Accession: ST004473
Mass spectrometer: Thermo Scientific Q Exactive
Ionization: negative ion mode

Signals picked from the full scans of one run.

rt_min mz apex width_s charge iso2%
11.70 316.171 3.0e5 21 - -
11.70 125.053 2.3e5 17 - -
11.70 104.062 2.2e5 19 - -
11.70 205.051 2.2e5 31 - -
11.70 167.135 2.0e5 18 - -
11.70 317.118 2.0e5 24 - -
11.70 243.091 1.9e5 24 - -
11.70 88.040 1.9e5 19 - -
11.70 105.073 1.9e5 18 - -
11.70 371.391 1.7e5 17 - -
11.70 278.118 1.3e5 14 - -
11.70 343.075 1.1e5 10 - -
11.70 275.108 9.9e4 19 - -
11.70 255.090 9.1e4 13 - -
11.70 397.156 9.0e4 21 - -
11.70 95.976 8.4e4 36 - -
11.70 143.035 8.0e4 21 - -
11.70 138.056 7.2e4 21 - -
11.70 116.026 7.2e4 18 - -
11.70 156.067 7.1e4 15 - -
11.70 283.053 6.8e4 11 - -
11.70 377.916 6.5e4 19 - -
11.70 579.225 6.1e4 11 - -
11.70 99.009 5.9e4 15 - -
11.70 547.848 4.8e4 15 - -
11.72 564.225 4.1e5 29 - -
11.72 564.234 3.7e5 28 - -
11.72 377.139 3.4e5 29 - -
11.72 227.087 3.0e5 188 - -
11.72 201.071 2.0e5 22 - -
11.72 185.105 1.8e5 18 - -
11.72 76.028 1.5e5 21 - -
11.72 373.126 1.5e5 24 - -
11.72 219.010 1.4e5 10 - -
11.72 325.185 1.1e5 13 - -
11.72 311.169 1.0e5 36 - -
11.72 152.056 9.6e4 18 - -
11.72 365.147 8.9e4 24 - -
11.72 413.116 8.1e4 29 - -
11.72 185.112 8.1e4 21 - -
11.72 380.146 5.6e4 24 - -
11.72 377.912 5.2e4 26 - -
11.72 147.048 4.6e4 10 - -
11.75 211.073 3.5e5 21 - -
11.75 118.083 3.2e5 17 - -
11.75 185.154 2.8e5 14 - -
11.75 379.384 2.4e5 14 - -
11.75 166.998 1.9e5 8 - -
11.75 105.004 1.9e5 8 - -
11.75 430.178 1.6e5 18 - -
11.75 183.994 1.3e5 8 - -
11.75 148.998 1.2e5 8 - -
11.75 130.135 1.2e5 18 - -
11.75 220.950 1.2e5 8 - -
11.75 185.113 8.7e4 14 - -
11.75 141.071 8.2e4 31 - -
11.75 392.139 6.9e4 22 - -
11.75 128.005 6.8e4 14 - -
11.75 259.077 6.3e4 10 - -
11.75 152.047 5.4e4 46 - -
11.75 136.002 5.1e4 19 - -
11.75 247.949 4.9e4 8 - -
11.75 90.046 4.5e4 17 - -
11.75 89.992 4.5e4 7 - -
11.75 138.067 4.3e4 17 - -
11.77 156.027 4.0e5 35 - -
11.77 106.041 2.6e5 11 - -
11.77 184.153 1.3e5 17 - -
11.77 210.076 7.5e4 19 - -
11.77 378.384 6.0e4 17 - -
11.77 452.160 5.1e4 8 - -
11.77 327.088 4.7e4 26 - -
11.77 378.379 4.6e4 24 - -
11.77 144.027 4.5e4 10 - -
11.77 147.045 4.1e4 43 - -
11.77 513.184 3.9e4 18 - -
11.79 112.052 4.2e5 8 - -
11.79 326.111 5.8e4 79 - -
11.79 110.025 3.8e4 47 - -
11.82 130.060 7.9e4 13 - -
11.82 288.054 6.9e4 22 - -
11.82 212.068 6.1e4 31 - -
11.84 289.050 2.5e5 38 - -
11.84 262.123 1.3e5 11 - -
11.84 322.145 5.9e4 8 - -
11.84 331.098 5.4e4 11 - -
11.84 147.039 3.7e4 41 - -
11.86 185.158 1.9e5 11 - -
11.86 114.056 6.2e4 27 - -
11.89 244.113 3.5e5 30 - -
11.89 367.028 7.3e4 13 - -
11.89 283.007 3.8e4 11 - -
11.91 112.052 3.9e5 80 - -
11.91 141.070 9.7e4 48 - -
11.91 130.060 9.5e4 7 - -
11.91 94.005 7.3e4 65 - -
11.91 377.131 6.2e4 10 - -
11.91 283.998 5.5e4 18 - -
11.91 243.082 4.7e4 31 - -
11.93 116.035 6.9e4 59 - -
11.93 248.973 6.3e4 204 - -
11.96 116.033 9.5e4 13 - -
11.96 140.964 8.0e4 9 - -
11.96 183.061 7.1e4 40 - -
11.96 326.049 3.9e4 11 - -
12.00 141.092 4.0e4 282 - -
12.03 148.953 3.9e4 78 - -
12.05 102.970 4.4e4 23 - -
12.08 74.016 4.7e4 51 - -
12.08 289.087 3.8e4 10 - -
12.08 297.244 3.8e4 114 - -
12.10 160.025 5.3e4 16 - -
12.10 261.067 4.0e4 35 - -
12.13 95.010 6.3e4 28 - -
12.15 135.895 3.0e5 6 - -
12.15 96.970 2.5e5 6 - -
12.15 116.973 1.6e5 9 - -
12.15 132.900 1.6e5 6 - -
12.15 137.892 9.8e4 6 - -
12.15 98.967 9.6e4 6 - -
12.15 119.947 8.2e4 6 - -
12.15 208.935 8.0e4 9 - -
12.15 74.962 4.5e4 7 - -
12.15 118.969 4.4e4 9 - -
12.15 234.048 4.3e4 6 - -
12.17 116.032 7.8e4 19 - -
12.17 140.964 7.8e4 19 - -
12.17 94.951 5.4e4 22 - -
12.17 102.971 4.5e4 10 - -
12.20 285.121 4.3e4 13 - -
12.22 162.068 5.1e4 13 - -
12.22 91.031 4.4e4 22 - -
12.22 368.127 3.7e4 13 - -
12.30 202.049 4.0e4 61 - -
12.32 130.135 9.0e4 15 - -
12.35 144.111 3.6e4 77 - -
12.37 120.020 4.0e4 76 - -
12.42 115.051 1.8e5 10 - -
12.44 76.970 3.4e5 81 - -
12.49 176.984 7.8e4 63 - -
12.49 186.104 4.7e4 80 - -
12.49 198.954 4.5e4 41 - -
12.49 101.981 4.2e4 44 - -
12.52 94.951 6.3e4 29 - -
12.54 96.977 1.4e5 77 - -
12.59 143.991 8.5e4 48 - -
12.59 204.913 4.7e4 41 - -
12.59 134.973 3.8e4 53 - -
12.62 144.975 7.1e4 40 - -
12.64 294.904 6.4e4 37 - -
12.66 228.932 1.8e5 38 - -
12.66 310.935 4.6e4 34 - -
12.66 182.989 3.8e4 54 - -
12.69 100.986 9.2e4 56 - -
12.69 116.034 6.3e4 22 - -
12.71 188.939 1.6e5 41 - -
12.71 270.943 1.0e5 40 - -
12.71 328.985 4.1e4 40 - -
12.74 181.009 3.6e5 50 - -
12.74 204.971 2.5e5 41 - -
12.74 162.960 2.5e5 47 - -
12.74 246.981 1.3e5 57 - -
12.74 286.974 6.3e4 47 - -
12.74 232.979 5.4e4 68 - -
12.74 173.957 4.5e4 66 - -
12.74 206.950 3.8e4 35 - -
12.74 334.897 3.8e4 31 - -
12.76 154.947 2.9e5 68 - -
12.76 223.020 1.0e5 88 - -
12.81 123.989 7.0e4 57 - -
12.81 285.990 4.6e4 9 - -
12.84 245.997 1.1e5 19 - -
12.84 262.029 4.6e4 16 - -
12.86 130.061 9.8e4 61 - -
12.86 246.042 9.2e4 17 - -
12.86 327.061 4.1e4 14 - -
12.86 89.051 3.9e4 30 - -
12.86 99.047 3.6e4 81 - -
12.88 303.055 1.0e5 14 - -
12.88 350.123 4.3e4 14 - -
12.91 202.033 1.9e5 17 - -
12.91 305.079 1.4e5 14 - -
12.93 92.034 3.9e5 14 - -
12.93 222.036 2.2e5 17 - -
12.93 88.040 2.2e5 85 - -
12.93 272.108 1.9e5 11 - -
12.93 165.019 1.5e5 58 - -
12.93 422.114 7.5e4 13 - -
12.93 282.057 7.2e4 16 - -
12.93 174.008 6.9e4 17 - -
12.93 275.056 4.3e4 13 - -
12.93 228.119 3.7e4 20 - -
12.96 158.043 3.4e5 17 - -
12.96 281.073 2.6e5 14 - -
12.96 168.028 1.0e5 10 - -
12.96 180.051 1.0e5 16 - -
12.96 293.029 9.1e4 16 - -
12.96 140.964 8.3e4 19 - -
12.96 140.033 7.7e4 17 - -
12.96 353.050 7.2e4 14 - -
